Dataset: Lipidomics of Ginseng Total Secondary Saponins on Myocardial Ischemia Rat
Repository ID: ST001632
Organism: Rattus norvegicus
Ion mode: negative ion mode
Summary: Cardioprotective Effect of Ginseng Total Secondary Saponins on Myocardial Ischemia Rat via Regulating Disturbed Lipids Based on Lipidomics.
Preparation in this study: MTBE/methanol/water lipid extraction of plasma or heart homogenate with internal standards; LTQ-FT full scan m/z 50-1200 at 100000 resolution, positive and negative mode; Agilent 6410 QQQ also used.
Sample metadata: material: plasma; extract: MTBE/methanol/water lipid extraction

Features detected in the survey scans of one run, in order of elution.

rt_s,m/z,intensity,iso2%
708,557.458,3.9e3,-
708,829.512,3.5e3,-
708,725.510,2.4e3,-
708,734.395,2.0e3,-
708,715.441,9.2e2,-
709,426.789,4.1e3,-
709,677.498,3.8e3,-
709,633.438,3.1e3,-
709,698.419,1.7e3,-
709,741.475,1.4e3,-
709,714.462,1.3e3,-
710,602.388,4.0e3,-
711,966.550,5.5e3,-
711,736.480,3.2e3,-
711,768.496,3.1e3,-
712,949.510,2.9e3,-
713,762.509,4.9e3,-
713,805.411,2.3e3,-
715,771.567,6.6e3,-
717,765.578,4.8e3,-
717,807.504,4.0e3,-
718,932.521,3.1e3,-
718,802.565,2.8e3,-
718,814.518,1.3e3,-
719,942.498,4.2e3,-
719,892.533,2.7e3,-
720,858.447,1.5e3,-
721,868.533,6.0e3,-
721,847.598,5.3e3,-
721,918.498,1.9e3,-
722,425.285,6.7e3,-
722,850.599,6.3e3,-
722,850.608,5.7e3,-
722,908.520,5.1e3,-
722,920.557,4.4e3,-
722,759.568,4.2e3,-
722,790.517,3.2e3,-
722,986.539,2.8e3,-
722,740.527,2.2e3,-
723,786.509,4.5e3,-
